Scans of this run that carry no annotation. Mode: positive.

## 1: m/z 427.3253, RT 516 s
peakList = {86.0975: 12, 88.1199: 28, 118.9218: 30, 162.9439: 115, 175.0753: 9, 184.0714: 20, 222.0252: 35, 264.2704: 138, 308.2118: 47, 376.4039: 19, 406.3322: 13, 418.3226: 218, 427.3269: 1000}

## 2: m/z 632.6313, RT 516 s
peakList = {262.2542: 12, 263.2590: 17, 266.2845: 159, 268.3004: 28, 284.2908: 28, 349.3529: 15, 366.3704: 21, 614.6228: 235, 614.6670: 7, 632.6296: 1000}

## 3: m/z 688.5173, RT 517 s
peakList = {89.0571: 11, 133.0868: 47, 265.1661: 11, 503.3041: 202, 503.3299: 94, 688.5153: 1000}

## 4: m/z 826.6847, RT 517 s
peakList = {184.0734: 177, 598.4898: 11, 632.6379: 6, 643.6101: 7, 646.6431: 7, 654.6159: 44, 714.6035: 6, 767.6118: 12, 778.6088: 78, 797.6859: 8, 808.7024: 21, 813.6737: 6, 814.6299: 6, 814.6875: 6, 815.6982: 311, 816.7036: 23, 824.0156: 7, 826.6737: 1000}

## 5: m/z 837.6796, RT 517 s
peakList = {654.6135: 104, 778.6059: 198, 837.6777: 1000}

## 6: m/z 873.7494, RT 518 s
peakList = {184.0735: 162, 654.6251: 14, 778.6129: 14, 786.5977: 48, 814.5590: 26, 815.6964: 1000, 837.6927: 10, 838.6959: 57}

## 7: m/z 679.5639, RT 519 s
peakList = {81.0715: 18, 133.0999: 14, 147.1181: 49, 149.1320: 23, 161.1316: 29, 189.1672: 24, 215.1787: 17, 233.2228: 40, 259.2410: 26, 287.2795: 31, 293.2108: 269, 311.2221: 98, 369.3485: 1000, 370.3558: 54, 381.3154: 26, 601.6077: 20, 644.5678: 32, 661.6337: 21}

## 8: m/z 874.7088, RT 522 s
peakList = {184.0728: 314, 185.0757: 45, 561.4741: 48, 575.5016: 194, 577.5167: 77, 601.4651: 58, 601.5177: 157, 603.4647: 47, 603.5347: 80, 691.5963: 137, 701.5579: 73, 787.5996: 135, 807.4626: 43, 815.5886: 490, 815.7002: 97, 816.7026: 1000, 839.6975: 133, 839.7217: 86}

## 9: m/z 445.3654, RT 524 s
peakList = {83.0863: 39, 137.0633: 66, 165.0902: 72, 193.0883: 254, 221.1198: 84, 289.2888: 24, 307.3004: 148, 344.1832: 78, 385.0979: 83, 417.3751: 86, 445.3640: 1000}

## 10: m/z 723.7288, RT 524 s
peakList = {59.0639: 264, 88.1133: 122, 147.1215: 58, 161.1318: 47, 243.2140: 81, 369.3532: 918, 370.3572: 1000, 580.3694: 48, 608.5740: 82, 618.6135: 157, 636.6393: 76, 663.4537: 52, 670.5555: 56, 688.5524: 127, 688.5826: 98, 706.4976: 228, 706.5982: 89, 723.7286: 432}

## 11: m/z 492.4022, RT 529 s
peakList = {88.1127: 42, 102.1287: 1000, 149.0292: 35, 251.0489: 36, 307.1046: 126, 363.1531: 22, 363.1743: 193, 391.2823: 34, 409.2231: 35, 419.2370: 189, 432.3348: 24, 475.1826: 13, 475.2957: 404, 492.4015: 643}

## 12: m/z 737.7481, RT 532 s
peakList = {88.1140: 350, 264.2672: 52, 282.2723: 6, 579.5434: 6, 614.6212: 22, 632.6332: 243, 650.6447: 96, 702.5814: 20, 737.7491: 1000}

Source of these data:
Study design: Mice fed a 5% ethanol diet for 10 days were injected with adenovirus expressing shRNA against Bmal1 or a control shRNA (Lacz) to test how Bmal1 knockdown affects liver metabolism. Liver tissue from each group was pooled. Pooled plasma, lipid standards and pooled experiment samples served as QC and standards.
Run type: pooled QC
Method: positive mode
Title: Metabolomics Workbench ST000674 - GNPS - Bmal1-ethanol based diet and liver injury
